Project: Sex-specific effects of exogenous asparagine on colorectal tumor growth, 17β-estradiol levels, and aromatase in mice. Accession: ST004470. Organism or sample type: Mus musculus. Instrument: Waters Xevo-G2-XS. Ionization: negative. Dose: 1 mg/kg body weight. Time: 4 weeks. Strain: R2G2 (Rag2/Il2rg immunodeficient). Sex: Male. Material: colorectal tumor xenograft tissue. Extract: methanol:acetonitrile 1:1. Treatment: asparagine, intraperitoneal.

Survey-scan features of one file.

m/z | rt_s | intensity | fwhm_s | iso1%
171.137 | 45 | 4.8e4 | 1 | -
790.522 | 45 | 4.2e4 | 1 | -
816.514 | 45 | 3.5e4 | 1 | -
715.490 | 45 | 2.8e4 | 2 | -
341.267 | 45 | 2.5e4 | 1 | -
321.239 | 45 | 2.5e4 | 2 | 22
399.227 | 45 | 1.5e4 | 1 | -
689.472 | 45 | 1.5e4 | 1 | 52
239.237 | 45 | 1.3e4 | 1 | -
736.519 | 45 | 1.3e6 | 1 | 35
728.522 | 45 | 5.6e5 | 2 | 32
419.256 | 45 | 4.9e5 | 2 | 15
768.516 | 45 | 4.4e5 | 1 | -
762.534 | 45 | 3.5e5 | 2 | 41
742.504 | 45 | 3.4e5 | 2 | -
726.507 | 45 | 2.7e5 | 2 | 40
279.054 | 45 | 2.1e5 | 1 | -
271.226 | 45 | 1.6e5 | 3 | 16
700.492 | 45 | 1.2e5 | 1 | -
766.509 | 45 | 8.3e4 | 1 | -
295.227 | 45 | 7.8e4 | 2 | 19
740.516 | 45 | 4.4e4 | 2 | -
313.236 | 45 | 3.4e4 | 1 | 18
784.552 | 45 | 3.3e4 | 1 | -
175.016 | 45 | 3.2e4 | 1 | -
445.271 | 45 | 2.4e4 | 1 | -
789.525 | 45 | 2.2e4 | 2 | -
714.498 | 45 | 2.1e4 | 2 | -
157.122 | 45 | 2.1e4 | 2 | -
244.037 | 45 | 1.8e4 | 3 | -
276.052 | 45 | 1.8e4 | 2 | -
417.241 | 45 | 4.8e5 | 2 | 18
391.224 | 45 | 2.7e5 | 1 | 16
415.223 | 45 | 1.6e5 | 1 | -
389.209 | 45 | 9.2e4 | 1 | 16
904.614 | 45 | 6.9e4 | 2 | 47
309.169 | 45 | 6.1e4 | 2 | 17
716.488 | 45 | 6.0e4 | 1 | -
906.628 | 45 | 4.9e4 | 2 | 41
421.268 | 45 | 2.7e4 | 1 | -
708.484 | 45 | 2.6e4 | 2 | 44
902.600 | 45 | 1.7e4 | 1 | 51
447.285 | 45 | 1.5e4 | 1 | 28
193.158 | 45 | 1.5e4 | 1 | -
876.588 | 45 | 1.4e4 | 1 | 59
747.522 | 45 | 1.3e7 | 2 | 62
775.547 | 45 | 5.7e6 | 1 | 43
333.256 | 45 | 2.8e6 | 1 | 14
463.283 | 45 | 1.4e6 | 1 | 18
747.792 | 45 | 8.7e5 | 1 | 14
719.487 | 45 | 6.3e5 | 1 | 32
748.151 | 45 | 3.6e5 | 1 | -
749.164 | 45 | 2.5e5 | 1 | 58
377.245 | 45 | 2.1e5 | 1 | 16
293.173 | 45 | 2.1e5 | 2 | 16
721.499 | 45 | 2.0e5 | 1 | 36
465.297 | 45 | 1.8e5 | 2 | 18
775.833 | 45 | 1.5e5 | 1 | -
745.655 | 45 | 1.1e5 | 1 | -
405.275 | 45 | 9.1e4 | 1 | -
236.103 | 45 | 8.5e4 | 1 | -
221.154 | 45 | 6.7e4 | 2 | -
761.527 | 45 | 6.6e4 | 1 | -
485.267 | 45 | 5.6e4 | 2 | -
491.312 | 45 | 4.4e4 | 1 | 28
693.467 | 45 | 3.9e4 | 2 | 34
627.497 | 45 | 3.6e4 | 2 | 41
733.502 | 45 | 3.4e4 | 1 | 65
759.517 | 45 | 3.0e4 | 3 | 68
691.453 | 45 | 2.8e4 | 2 | 41
509.265 | 45 | 2.7e4 | 1 | -
220.145 | 45 | 2.1e4 | 2 | -
529.302 | 45 | 2.1e4 | 1 | -
487.281 | 45 | 1.4e4 | 1 | -
437.267 | 46 | 9.6e5 | 1 | 15
461.269 | 46 | 6.8e5 | 1 | 17
435.253 | 46 | 3.3e5 | 1 | 17
447.135 | 46 | 1.0e5 | 1 | 18
409.234 | 46 | 4.3e4 | 1 | -
187.132 | 46 | 2.2e4 | 2 | -
449.267 | 46 | 2.1e4 | 1 | -
785.544 | 46 | 1.9e4 | 2 | 37
243.193 | 46 | 1.7e4 | 2 | -
514.275 | 46 | 1.6e4 | 1 | -
357.154 | 46 | 1.5e4 | 1 | -
213.149 | 46 | 5.4e4 | 1 | -
241.179 | 46 | 5.1e4 | 2 | -
239.164 | 46 | 2.7e4 | 1 | -
285.096 | 46 | 1.8e4 | 2 | -
311.221 | 46 | 1.5e4 | 2 | -
209.153 | 46 | 3.5e4 | 3 | 13
854.670 | 46 | 3.5e4 | 1 | 49
808.663 | 46 | 3.0e4 | 2 | 50
215.163 | 46 | 3.0e4 | 1 | -
725.492 | 46 | 2.7e4 | 2 | 64
868.685 | 46 | 2.1e4 | 1 | 49
724.484 | 46 | 2.1e4 | 3 | 73
190.086 | 46 | 2.0e4 | 2 | -
856.683 | 46 | 1.7e4 | 1 | 47
810.676 | 46 | 1.7e4 | 2 | -
698.557 | 47 | 1.7e5 | 1 | 35
744.559 | 47 | 1.6e5 | 1 | -
758.575 | 47 | 8.7e4 | 1 | 38
696.540 | 47 | 2.3e4 | 1 | 40
954.793 | 47 | 1.6e4 | 1 | 59
255.396 | 47 | 2.1e4 | 3 | -
281.419 | 47 | 1.4e4 | 3 | -
213.076 | 49 | 1.9e4 | 14 | -
199.170 | 50 | 9.9e4 | 7 | -
119.975 | 50 | 2.1e4 | 35 | -
778.515 | 53 | 1.7e4 | 14 | 42
289.166 | 61 | 7.6e4 | 9 | -
196.009 | 62 | 5.1e4 | 18 | -
194.011 | 63 | 1.6e6 | 18 | -
194.262 | 63 | 3.8e4 | 13 | -
195.016 | 64 | 8.1e4 | 16 | -
170.044 | 65 | 1.2e5 | 8 | 7
213.051 | 66 | 6.7e5 | 8 | 7
289.166 | 73 | 1.7e5 | 7 | 12
770.526 | 74 | 1.4e4 | 12 | -
333.256 | 77 | 2.7e4 | 17 | -
191.012 | 78 | 1.6e4 | 14 | -
124.005 | 78 | 1.5e4 | 31 | -
111.019 | 80 | 2.6e4 | 8 | 5
175.070 | 80 | 1.9e4 | 7 | -
769.501 | 81 | 2.0e4 | 16 | -
745.501 | 81 | 3.7e4 | 19 | -
172.990 | 82 | 3.2e4 | 21 | 7
747.797 | 82 | 1.3e4 | 7 | -
463.281 | 82 | 1.5e4 | 24 | -
972.690 | 86 | 1.4e4 | 11 | 59
911.542 | 87 | 5.2e4 | 11 | 42
349.025 | 87 | 2.6e4 | 10 | -
655.092 | 87 | 2.5e4 | 7 | 20
136.006 | 87 | 9.2e5 | 15 | 3
80.965 | 87 | 2.0e4 | 14 | -
165.013 | 87 | 1.8e4 | 17 | -
491.067 | 87 | 1.5e4 | 7 | 17
327.043 | 87 | 3.0e4 | 9 | -
163.018 | 88 | 5.4e5 | 14 | 4
138.003 | 88 | 2.5e4 | 15 | -
862.582 | 89 | 2.2e4 | 11 | 43
939.570 | 89 | 1.4e4 | 11 | 51
255.229 | 93 | 1.3e4 | 2 | -
122.974 | 96 | 3.2e4 | 55 | -
744.557 | 96 | 2.5e4 | 12 | -
854.669 | 96 | 1.3e4 | 11 | 51
747.798 | 97 | 1.3e4 | 7 | -
775.548 | 97 | 1.7e5 | 29 | -
245.103 | 97 | 2.2e4 | 5 | 13
698.554 | 97 | 1.4e4 | 8 | 42
747.518 | 97 | 6.7e5 | 29 | -
241.081 | 97 | 6.2e4 | 9 | 11
255.232 | 98 | 4.0e4 | 17 | 17
296.080 | 98 | 3.1e4 | 11 | -
283.263 | 98 | 2.1e4 | 14 | 19
190.086 | 98 | 1.2e4 | 11 | -
342.086 | 99 | 2.4e4 | 9 | 16
135.043 | 100 | 5.0e4 | 10 | -
134.046 | 100 | 4.6e4 | 10 | -
187.132 | 100 | 1.4e4 | 12 | 14
774.540 | 103 | 9.9e4 | 21 | -
748.524 | 103 | 3.4e5 | 24 | -
772.528 | 103 | 1.3e5 | 19 | -
156.102 | 103 | 1.3e4 | 16 | -
850.556 | 108 | 2.8e4 | 4 | -
810.562 | 108 | 1.9e4 | 18 | 48
878.588 | 108 | 1.3e4 | 19 | -
746.511 | 109 | 3.8e5 | 15 | -
864.574 | 109 | 1.6e4 | 11 | -
866.586 | 109 | 1.6e4 | 13 | 46
242.175 | 110 | 2.9e4 | 11 | 15
868.602 | 110 | 2.2e4 | 13 | -
850.561 | 111 | 3.5e4 | 11 | -
722.660 | 112 | 1.3e4 | 10 | -
854.589 | 112 | 5.1e4 | 13 | 41
852.576 | 112 | 3.7e4 | 13 | 41
851.563 | 112 | 1.5e4 | 12 | -
812.575 | 112 | 1.3e4 | 12 | -
827.563 | 113 | 3.8e4 | 11 | -
856.604 | 113 | 3.2e4 | 11 | 38
790.538 | 114 | 3.8e4 | 13 | -
255.232 | 114 | 2.2e4 | 6 | -
870.614 | 115 | 1.6e4 | 17 | -
762.509 | 116 | 1.8e4 | 12 | -
765.524 | 116 | 1.5e4 | 16 | -
831.592 | 117 | 1.2e5 | 12 | -
826.559 | 117 | 9.0e4 | 11 | -
828.576 | 117 | 2.2e5 | 7 | 37
840.576 | 118 | 4.3e4 | 11 | 45
844.602 | 119 | 1.7e5 | 10 | 38
842.589 | 119 | 1.0e5 | 8 | 42
847.612 | 119 | 1.5e4 | 3 | -
830.592 | 120 | 3.5e5 | 10 | -
255.229 | 122 | 1.4e4 | 8 | -
847.595 | 123 | 1.7e4 | 7 | -
179.034 | 123 | 4.3e4 | 11 | -
802.560 | 123 | 4.1e5 | 11 | 39
157.049 | 123 | 1.9e4 | 11 | -
800.549 | 123 | 1.7e4 | 21 | 45
